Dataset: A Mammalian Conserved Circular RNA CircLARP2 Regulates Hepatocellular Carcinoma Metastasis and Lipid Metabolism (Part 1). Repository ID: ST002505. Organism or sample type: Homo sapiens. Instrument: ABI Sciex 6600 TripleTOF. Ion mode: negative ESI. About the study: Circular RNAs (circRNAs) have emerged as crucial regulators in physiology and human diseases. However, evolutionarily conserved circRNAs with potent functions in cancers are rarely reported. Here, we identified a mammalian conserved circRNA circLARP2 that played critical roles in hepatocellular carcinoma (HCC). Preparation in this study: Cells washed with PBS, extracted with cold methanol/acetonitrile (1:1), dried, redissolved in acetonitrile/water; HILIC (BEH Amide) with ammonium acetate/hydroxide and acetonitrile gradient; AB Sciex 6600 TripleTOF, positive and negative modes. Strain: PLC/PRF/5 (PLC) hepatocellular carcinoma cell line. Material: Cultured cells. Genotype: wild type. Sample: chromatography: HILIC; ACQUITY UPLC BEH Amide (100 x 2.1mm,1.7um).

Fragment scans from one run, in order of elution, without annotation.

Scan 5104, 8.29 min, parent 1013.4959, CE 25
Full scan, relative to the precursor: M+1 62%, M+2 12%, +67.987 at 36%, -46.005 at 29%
871.6207 [4.1]
703.2496 [9.3]
681.2640 [22.0]
657.2404 [8.5]
635.2542 [13.6]
417.0132 [100.0]
399.0027 [31.6]
371.0074 [16.1]
352.9986 [5.5]
342.9735 [6.9]
301.9490 [6.0]
254.9597 [10.0]
236.9486 [17.5]
180.9214 [7.5]

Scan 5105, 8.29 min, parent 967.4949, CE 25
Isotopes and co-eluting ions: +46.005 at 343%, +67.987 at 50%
883.5385 [53.6]
864.8985 [10.9]
657.2337 [10.9]
635.2446 [10.5]
417.0130 [100.0]
399.0014 [41.4]
371.0061 [21.7]
352.9988 [15.4]
303.2356 [11.4]
281.2501 [15.9]
254.9593 [13.0]
241.0130 [10.6]
236.9492 [22.9]
135.0061 [8.9]

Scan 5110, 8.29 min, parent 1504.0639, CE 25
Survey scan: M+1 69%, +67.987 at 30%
714.5087 [49.6]
531.3071 [5.3]
253.2182 [100.0]

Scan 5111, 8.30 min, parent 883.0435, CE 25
601.2773 [9.4]
597.3049 [11.9]
579.2964 [37.9]
435.2528 [4.2]
417.2428 [47.2]
315.0495 [6.0]
303.2341 [98.0]
297.0386 [14.8]
281.2495 [100.0]
281.2140 [5.1]
259.2435 [5.7]
259.0225 [7.3]
241.0403 [4.2]
241.0124 [83.4]
223.0018 [21.7]
152.9953 [28.2]
78.9582 [13.0]

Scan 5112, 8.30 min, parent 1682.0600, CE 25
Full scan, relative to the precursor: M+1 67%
1457.1682 [8.9]
904.8652 [7.2]
884.5387 [100.0]
883.5332 [83.4]
740.3468 [6.4]
586.7103 [6.8]
579.2976 [7.8]
418.2398 [7.0]
417.2435 [12.3]
308.3482 [6.8]
303.2342 [18.1]
281.2502 [26.0]
241.0127 [26.8]
193.0361 [5.9]
171.3317 [6.3]
152.9944 [7.8]
151.7416 [6.2]
151.2289 [6.0]
140.3430 [6.9]
127.7477 [6.2]
78.9581 [8.3]

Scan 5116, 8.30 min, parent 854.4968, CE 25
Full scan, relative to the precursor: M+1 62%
854.5050 [93.9]
437.9036 [44.8]
394.0493 [46.1]
324.8769 [47.2]
281.2507 [100.0]
224.1070 [42.7]
151.9842 [49.0]

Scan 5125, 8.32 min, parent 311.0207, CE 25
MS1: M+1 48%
311.0215 [11.9]
301.8955 [15.6]
267.0307 [91.9]
241.0507 [74.6]
223.0405 [95.5]
197.0623 [8.7]
174.9561 [100.0]
151.0361 [9.2]
91.9469 [7.4]

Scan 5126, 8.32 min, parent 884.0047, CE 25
601.2742 [4.6]
597.3083 [7.2]
580.3021 [6.1]
579.2957 [32.7]
439.2282 [4.4]
418.2449 [5.7]
417.2428 [42.7]
315.0490 [6.3]
304.2369 [13.5]
303.2339 [93.7]
297.0388 [12.4]
282.2535 [14.2]
281.2495 [100.0]
259.2447 [8.4]
259.0225 [8.1]
242.0160 [5.0]
241.0123 [95.6]
223.0015 [21.8]
152.9954 [35.4]
96.9686 [4.5]
78.9581 [18.6]

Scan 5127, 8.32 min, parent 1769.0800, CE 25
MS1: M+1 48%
884.5413 [100.0]
883.5377 [97.4]
580.2977 [5.1]
579.2955 [13.1]
417.2433 [14.4]
304.2378 [8.5]
303.2340 [32.0]
297.0384 [4.8]
282.2522 [9.1]
281.2495 [36.8]
241.0125 [38.7]
223.0018 [6.9]
152.9954 [11.4]
78.9582 [11.9]

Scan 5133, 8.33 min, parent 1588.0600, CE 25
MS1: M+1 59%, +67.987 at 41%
1553.3197 [10.4]
884.5430 [100.0]
883.5380 [76.9]
858.5375 [10.5]
857.5194 [11.2]
354.8640 [8.9]
303.2341 [23.8]
301.9021 [17.4]
282.2527 [8.2]
281.2507 [22.8]
278.1922 [9.0]
241.0127 [28.5]
184.0602 [7.5]
156.6113 [7.8]
152.9954 [11.4]
118.2246 [8.1]
103.0103 [7.5]
78.9580 [12.8]

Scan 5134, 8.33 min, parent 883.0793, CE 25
601.2824 [4.8]
597.3078 [7.3]
579.2957 [36.7]
417.2427 [50.8]
315.0506 [5.7]
303.2340 [100.0]
297.0389 [15.7]
281.2495 [97.5]
259.2437 [6.1]
259.0242 [9.0]
241.0125 [95.8]
223.0018 [20.4]
152.9954 [27.3]
78.9583 [12.8]

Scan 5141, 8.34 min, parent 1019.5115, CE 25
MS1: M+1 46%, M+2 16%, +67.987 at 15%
883.5379 [100.0]
579.2967 [12.7]
417.2442 [10.7]
315.0485 [4.7]
303.2340 [26.9]
281.2500 [24.9]
241.0124 [26.3]
223.0012 [5.4]
152.9954 [7.3]

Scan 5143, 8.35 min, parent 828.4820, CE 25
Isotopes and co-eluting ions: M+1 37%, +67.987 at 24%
760.4954 [60.4]
450.8033 [6.3]
450.2650 [15.3]
432.2530 [8.8]
339.0112 [6.5]
327.2347 [100.0]
304.2311 [6.5]
283.2445 [38.2]
253.2181 [91.5]
160.8137 [7.4]
151.1219 [6.2]
89.9629 [5.9]

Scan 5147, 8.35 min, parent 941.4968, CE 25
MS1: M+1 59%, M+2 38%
883.5390 [100.0]
303.2347 [18.8]
281.2509 [13.6]
241.0128 [21.8]
79.9097 [7.6]

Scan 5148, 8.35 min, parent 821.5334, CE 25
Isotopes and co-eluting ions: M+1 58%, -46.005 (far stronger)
821.5276 [51.0]
329.2492 [32.8]
323.1934 [5.5]
285.2596 [8.3]
281.2825 [8.2]
281.2499 [100.0]
255.2339 [9.3]
253.2186 [5.7]
241.2174 [10.8]
241.0132 [12.5]
152.9955 [9.5]

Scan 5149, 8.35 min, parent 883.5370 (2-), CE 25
1710.7902 [1.7]
1051.8428 [1.6]
883.5378 [100.0]
601.2834 [3.9]
598.3130 [1.9]
597.3093 [4.9]
580.2966 [10.2]
579.2975 [15.2]
435.2524 [1.9]
418.2456 [6.7]
417.2433 [19.7]
304.2373 [10.0]
303.2341 [40.1]
301.9844 [1.7]
297.0385 [5.6]
282.2540 [6.0]
281.2498 [33.9]
260.2482 [1.6]
259.2433 [2.3]
259.0245 [2.4]
242.0160 [2.4]
241.0124 [37.8]
223.0014 [8.5]
152.9952 [9.8]
96.9684 [2.4]
78.9582 [6.2]

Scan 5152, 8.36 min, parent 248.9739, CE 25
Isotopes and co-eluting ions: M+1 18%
248.9740 [100.0]
176.8923 [0.6]
112.9848 [8.1]

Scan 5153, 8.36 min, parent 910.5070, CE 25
580.2980 [9.7]
579.3000 [6.7]
418.2456 [11.3]
417.2434 [10.6]
330.2538 [20.1]
329.2487 [25.9]
297.0383 [7.3]
282.2532 [23.6]
281.2491 [42.3]
242.0156 [5.7]
241.0123 [45.8]
223.0016 [12.2]
180.9723 [7.2]
152.9955 [17.7]
112.9849 [100.0]
78.9579 [9.1]

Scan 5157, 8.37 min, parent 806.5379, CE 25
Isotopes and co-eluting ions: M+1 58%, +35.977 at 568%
746.5142 [48.0]
719.4713 [21.0]
436.2858 [20.0]
409.2401 [16.1]
391.2252 [41.2]
361.2237 [10.1]
334.9065 [9.1]
327.2348 [64.9]
301.9528 [18.9]
283.2437 [22.1]
255.2340 [100.0]
152.9953 [45.2]
102.9568 [12.5]
78.9583 [16.0]

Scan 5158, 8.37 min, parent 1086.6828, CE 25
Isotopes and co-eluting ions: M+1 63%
1040.6752 [100.0]
883.5402 [51.8]
669.9592 [29.7]
657.2582 [25.2]
221.0669 [46.3]
179.0564 [57.2]
161.0452 [71.0]
101.0237 [43.3]
89.0232 [30.2]
84.9255 [25.8]

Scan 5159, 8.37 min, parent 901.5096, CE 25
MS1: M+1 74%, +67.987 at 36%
833.5205 [100.0]
553.2814 [8.3]
539.8405 [6.4]
391.2267 [7.1]
281.2497 [8.2]
279.2335 [9.0]
255.2339 [17.8]
241.0126 [22.8]
152.9947 [6.5]
112.9852 [5.8]

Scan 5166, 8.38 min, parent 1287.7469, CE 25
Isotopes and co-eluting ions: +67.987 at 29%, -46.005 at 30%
1241.7502 [100.0]
995.9096 [56.4]
937.4820 [49.6]
468.3451 [54.8]
378.0229 [43.1]
239.2695 [45.7]
161.0465 [69.9]
129.1193 [39.1]
113.0241 [99.4]

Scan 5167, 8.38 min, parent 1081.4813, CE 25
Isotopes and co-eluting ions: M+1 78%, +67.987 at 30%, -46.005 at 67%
869.0045 [25.0]
417.0149 [100.0]
392.9509 [54.3]
324.9662 [57.0]
315.7918 [24.1]
236.9477 [27.3]
192.7854 [21.6]
168.0390 [21.6]
150.0664 [23.6]
134.8768 [19.8]

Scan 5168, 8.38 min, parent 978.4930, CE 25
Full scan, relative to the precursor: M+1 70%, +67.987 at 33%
910.5623 [12.9]
842.4579 [8.9]
780.0496 [6.9]
755.9619 [6.4]
635.0806 [6.8]
590.2704 [6.3]
206.7968 [8.8]
180.9723 [14.0]
112.9849 [100.0]

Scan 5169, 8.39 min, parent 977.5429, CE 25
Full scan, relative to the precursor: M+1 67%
909.5455 [100.0]
761.6420 [16.7]
717.6008 [16.9]
532.3654 [18.4]
472.9640 [17.7]
472.1290 [17.7]
465.4576 [17.7]
384.7381 [15.5]
337.1946 [16.7]
331.3506 [16.0]
281.2496 [24.7]
241.0133 [18.3]
112.9849 [23.1]

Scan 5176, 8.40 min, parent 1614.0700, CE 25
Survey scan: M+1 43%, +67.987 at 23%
1093.8337 [9.2]
985.1197 [8.1]
884.5421 [100.0]
883.5402 [90.1]
563.7747 [8.7]
421.8783 [9.3]
417.2433 [16.5]
303.2339 [23.4]
301.9025 [12.0]
281.2497 [40.3]
259.5078 [8.5]
241.0119 [37.7]
192.8382 [7.5]
180.6919 [7.4]
152.9952 [13.4]
150.3451 [7.2]
112.9845 [18.5]
78.9578 [7.8]

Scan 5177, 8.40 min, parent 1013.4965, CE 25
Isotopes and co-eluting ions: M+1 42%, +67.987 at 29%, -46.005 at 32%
703.2432 [19.8]
681.2585 [22.3]
635.2482 [14.7]
558.9077 [9.8]
417.0123 [100.0]
399.0021 [48.7]
353.8012 [10.2]
342.9788 [10.7]
306.9559 [9.2]
301.9023 [17.4]
236.9479 [12.9]
149.8428 [9.5]
136.8950 [8.5]

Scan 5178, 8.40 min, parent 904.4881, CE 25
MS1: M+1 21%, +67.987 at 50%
847.2004 [4.2]
489.3128 [4.1]
388.9456 [4.4]
301.9057 [6.9]
174.9560 [100.0]
146.9607 [39.4]

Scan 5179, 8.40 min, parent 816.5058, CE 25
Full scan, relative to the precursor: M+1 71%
522.3696 [6.3]
327.8306 [6.1]
301.9046 [15.2]
254.9601 [7.8]
128.9323 [6.9]
112.9850 [100.0]

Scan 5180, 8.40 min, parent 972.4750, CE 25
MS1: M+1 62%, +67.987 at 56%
637.8058 [4.2]
578.3394 [5.4]
242.9449 [11.2]
174.9560 [100.0]
146.9612 [11.0]
112.9854 [4.1]

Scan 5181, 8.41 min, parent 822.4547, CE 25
762.5346 [14.3]
754.4694 [96.4]
578.0554 [13.6]
518.2529 [33.6]
351.9296 [13.4]
330.2540 [27.5]
329.2497 [22.6]
303.6755 [13.7]
301.9009 [20.6]
282.2531 [60.7]
281.2505 [100.0]
255.2333 [21.5]
253.2161 [18.4]
152.9955 [41.8]
144.1755 [12.6]

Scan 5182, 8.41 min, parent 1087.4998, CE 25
1041.6821 [36.0]
948.6071 [19.4]
883.5399 [100.0]
465.0750 [19.1]
330.9807 [20.9]
206.9613 [19.1]
154.8300 [16.7]

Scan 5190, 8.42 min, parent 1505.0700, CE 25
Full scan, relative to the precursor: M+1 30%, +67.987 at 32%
1341.1471 [7.6]
941.5876 [7.4]
715.5126 [48.4]
714.5069 [46.9]
444.3251 [7.3]
374.7253 [7.3]
365.3657 [7.2]
279.2346 [21.4]
254.2223 [21.3]
253.2182 [100.0]
227.2023 [10.1]
200.3633 [6.3]
172.4627 [6.5]
82.4106 [6.9]

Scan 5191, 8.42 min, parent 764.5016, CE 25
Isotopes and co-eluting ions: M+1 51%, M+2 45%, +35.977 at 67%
714.5125 [14.6]
478.2956 [10.9]
303.2342 [100.0]
279.2340 [12.1]
259.2439 [6.2]
253.2183 [93.0]
227.2030 [4.8]
168.0428 [7.3]

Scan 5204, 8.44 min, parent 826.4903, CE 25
780.4813 [30.7]
766.5456 [66.7]
744.8939 [15.3]
305.2394 [31.5]
304.2371 [100.0]
303.2336 [93.3]
279.2330 [20.7]
254.2216 [47.4]
253.2191 [62.2]
168.0432 [18.0]
148.9054 [13.5]
103.8675 [14.5]
99.0576 [11.8]
96.9689 [42.5]
96.9594 [70.7]
78.9581 [15.8]

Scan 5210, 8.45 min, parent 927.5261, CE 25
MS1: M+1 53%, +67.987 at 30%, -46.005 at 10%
859.5370 [100.0]
579.2972 [7.3]
417.2460 [15.0]
308.9563 [4.2]
281.2490 [21.3]
279.2341 [22.3]
241.0123 [20.6]
223.0010 [6.4]
171.0060 [9.7]
152.9955 [11.2]
112.9849 [4.3]
78.9578 [7.0]

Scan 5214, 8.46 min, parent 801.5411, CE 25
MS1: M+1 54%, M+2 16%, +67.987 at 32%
741.5283 [9.1]
673.5319 [9.7]
280.2376 [10.6]
279.2344 [13.5]
254.2213 [6.9]
253.2184 [13.1]
112.9849 [100.0]

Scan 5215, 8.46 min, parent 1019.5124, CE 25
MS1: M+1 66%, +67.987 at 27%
883.5325 [100.0]
644.8300 [19.3]
411.9953 [14.7]
303.2334 [24.0]
261.9357 [13.8]
241.0118 [27.3]
214.1789 [17.0]
111.8424 [15.0]

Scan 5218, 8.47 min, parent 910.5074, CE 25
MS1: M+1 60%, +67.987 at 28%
842.4556 [5.5]
329.2515 [4.6]
307.2644 [5.4]
281.2498 [5.1]
241.0125 [10.4]
180.9730 [7.9]
152.9953 [6.5]
112.9849 [100.0]
78.9583 [4.1]

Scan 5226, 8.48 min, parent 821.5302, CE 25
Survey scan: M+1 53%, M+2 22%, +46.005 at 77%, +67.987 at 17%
821.5316 [77.0]
436.4315 [6.4]
405.2438 [7.5]
329.2494 [75.4]
285.2603 [16.7]
281.2817 [7.7]
281.2497 [100.0]
270.2541 [10.1]
269.2495 [15.1]
253.2174 [9.1]
226.8937 [6.2]
217.9099 [7.6]
164.7920 [6.3]
152.9957 [26.0]
93.8722 [5.9]
78.9585 [10.1]
